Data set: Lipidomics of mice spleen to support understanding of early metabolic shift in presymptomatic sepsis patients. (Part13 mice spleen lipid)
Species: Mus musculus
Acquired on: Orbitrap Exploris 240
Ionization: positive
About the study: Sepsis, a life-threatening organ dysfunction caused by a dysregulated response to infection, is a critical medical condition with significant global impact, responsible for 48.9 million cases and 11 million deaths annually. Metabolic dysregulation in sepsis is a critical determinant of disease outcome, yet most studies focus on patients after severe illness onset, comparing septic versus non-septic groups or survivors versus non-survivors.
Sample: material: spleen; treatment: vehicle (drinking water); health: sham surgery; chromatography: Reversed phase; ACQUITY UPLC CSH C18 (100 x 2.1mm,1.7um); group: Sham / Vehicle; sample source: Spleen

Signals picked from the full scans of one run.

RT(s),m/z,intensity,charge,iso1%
473,778.472,3.5e5,1,48
473,872.556,2.8e5,1,44
473,411.770,2.2e5,-,-
473,566.457,2.0e5,-,-
473,1480.039,2.0e5,1,83
474,881.262,6.3e5,1,82
474,813.610,3.2e5,1,48
474,846.457,2.4e5,-,-
474,824.473,2.3e5,1,54
474,774.544,2.3e5,-,-
474,941.229,2.2e5,-,-
474,843.636,1.9e5,-,-
474,842.633,1.9e5,-,-
475,640.587,3.4e5,1,42
476,775.549,1.9e5,-,-
477,388.254,2.4e5,-,-
478,761.201,4.2e5,-,-
478,440.358,1.9e5,-,-
480,762.199,3.6e5,-,-
480,1165.139,3.4e5,-,-
480,1164.137,2.8e5,-,-
480,760.201,6.1e5,-,-
480,1220.200,3.7e5,-,-
480,748.529,3.5e5,-,-
480,288.922,2.0e5,-,-
481,860.616,7.4e5,-,-
481,415.037,4.7e5,-,-
481,1167.134,3.6e5,-,-
481,242.121,2.4e5,-,-
482,308.026,7.4e5,-,-
482,445.120,6.8e5,-,-
482,231.321,5.1e5,-,-
482,231.063,4.7e5,-,-
482,227.022,4.4e5,-,-
482,985.331,2.0e6,1,39
482,890.233,2.0e6,-,-
482,299.062,1.9e6,-,-
482,371.101,1.1e6,1,36
482,429.089,1.0e6,1,37
482,909.246,5.3e5,1,60
482,512.416,3.8e5,-,-
482,248.059,3.6e5,-,-
483,965.297,1.9e6,-,-
483,203.086,1.4e6,-,-
483,745.174,1.4e6,1,44
483,925.113,1.2e6,1,82
483,925.427,9.5e5,1,93
483,654.125,7.8e5,1,62
483,1024.342,5.4e5,1,79
483,932.213,4.9e5,-,-
483,975.282,4.2e5,-,-
484,889.232,2.1e6,-,-
484,891.231,1.8e6,1,54
484,231.571,5.8e5,-,-
484,855.247,5.7e5,-,-
484,892.294,4.7e5,-,-
484,906.313,4.6e5,1,82
484,231.564,4.3e5,-,-
484,231.820,3.9e5,-,-
484,297.082,3.9e5,-,-
484,815.214,2.0e6,1,74
484,359.028,1.8e6,1,36
484,268.978,1.8e6,-,-
484,285.010,1.3e6,-,-
484,231.071,7.2e5,-,-
484,861.620,5.5e5,-,-
484,223.064,5.3e5,-,-
484,341.018,5.2e5,-,-
484,389.397,4.7e5,-,-
484,804.489,4.0e5,-,-
484,996.309,3.8e5,-,-
485,355.070,2.4e6,1,32
485,938.286,1.9e6,1,83
485,951.282,1.8e6,-,-
485,878.283,1.4e6,1,86
485,653.125,1.3e6,-,-
485,833.225,1.2e6,1,68
485,924.428,1.0e6,-,-
485,950.284,9.8e5,-,-
485,225.043,7.2e5,-,-
485,818.213,6.5e5,-,-
485,997.307,5.0e5,-,-
485,628.194,4.9e5,-,-
485,304.300,3.3e5,-,-
485,744.175,2.1e6,-,-
485,971.313,8.1e5,-,-
485,283.030,3.8e5,-,-
485,702.212,3.6e5,-,-
485,438.379,3.6e5,-,-
485,301.059,3.4e5,-,-
486,482.404,3.9e5,-,-
486,283.175,3.0e5,-,-
487,788.518,7.8e5,1,61
487,836.222,4.8e5,-,-
487,274.274,2.8e5,-,-
487,239.149,1.9e5,-,-
487,906.607,7.8e5,1,43
488,796.584,1.2e6,-,-
488,910.230,2.4e5,-,-
488,760.462,2.3e5,-,-
489,214.918,2.5e5,-,-
489,836.607,2.2e5,-,-
489,629.196,2.9e5,-,-
489,868.245,2.8e5,-,-
489,228.105,2.3e5,-,-
489,838.567,2.3e5,-,-
489,670.241,2.2e5,1,61
489,751.601,2.0e5,-,-
490,596.223,2.0e5,-,-
491,817.192,1.8e6,1,75
491,791.570,5.6e5,-,-
491,396.284,2.3e5,-,-
491,873.159,2.2e6,1,79
491,692.559,1.8e6,1,50
491,745.152,5.1e5,1,67
491,867.247,3.1e5,-,-
491,878.243,3.0e5,-,-
491,833.587,2.1e5,-,-
491,893.256,2.1e5,-,-
492,840.587,3.2e5,-,-
493,879.242,4.8e5,-,-
493,832.582,4.3e5,-,-
493,866.246,4.0e5,-,-
493,1194.167,2.2e5,1,58
493,704.212,2.2e5,-,-
494,792.553,7.8e5,1,55
494,738.505,4.5e5,1,38
494,1164.137,4.5e5,-,-
494,841.590,1.8e5,-,-
495,1166.135,5.5e5,1,67
495,806.567,1.2e6,1,53
495,818.278,5.0e5,-,-
495,1220.200,3.0e5,1,116
496,1165.139,4.4e5,-,-
496,1222.200,3.6e5,1,66
496,1107.170,2.3e5,1,76
496,788.557,4.5e5,1,52
497,821.617,5.8e5,1,42
497,819.280,4.4e5,-,-
497,807.263,3.1e5,-,-
497,822.540,2.6e5,1,52
497,821.279,2.0e5,1,46
498,770.510,1.7e6,1,46
498,741.195,1.1e6,1,65
498,371.240,4.4e5,-,-
498,1104.171,3.6e5,1,89
498,797.162,1.9e5,-,-
498,781.188,1.8e5,-,-
498,786.476,5.4e5,1,49
498,792.493,3.9e5,1,56
499,804.264,1.1e6,1,73
499,820.278,3.0e5,-,-
499,832.295,2.1e5,-,-
499,832.477,2.0e5,1,50
500,854.461,3.6e5,1,51
500,910.632,2.6e5,1,69
500,833.296,2.0e5,1,70
500,1496.049,1.8e5,-,-
501,910.219,6.7e5,1,85
501,524.504,2.5e5,1,40
502,700.235,1.3e6,1,62
502,969.259,2.5e5,1,78
503,968.262,2.4e5,-,-
504,860.617,6.2e5,1,61
506,837.198,2.0e5,1,70
506,836.197,2.0e5,-,-
506,778.538,4.1e5,1,47
507,839.563,3.9e5,1,28
507,836.542,2.2e5,1,48
508,814.560,2.0e6,1,51
508,638.270,1.1e6,1,57
508,792.553,8.5e5,1,51
509,838.559,6.5e5,-,-
509,702.212,2.5e5,-,-
509,852.251,2.1e5,-,-
510,764.521,2.9e5,1,39
512,796.527,3.2e5,1,54
514,844.622,1.8e5,1,64
514,596.169,1.8e6,1,52
516,822.600,5.0e5,1,56
519,742.575,5.7e5,1,46
519,724.528,3.2e5,1,47
519,779.615,2.1e5,1,54
521,982.185,8.4e5,1,80
521,790.572,5.6e5,1,59
521,996.201,3.7e5,1,90
522,954.154,1.5e6,1,90
522,1010.216,7.1e5,1,94
522,288.922,2.1e5,-,-
522,910.218,4.1e5,1,80
523,750.543,1.8e6,1,50
523,700.235,9.4e5,1,65
523,854.229,1.8e5,1,54
524,852.232,2.9e5,-,-
524,875.182,2.6e5,1,84
524,1074.289,1.9e5,1,102
526,860.616,1.9e5,-,-
529,772.585,2.3e6,-,-
529,711.566,4.7e5,1,44
529,774.591,3.0e5,1,24
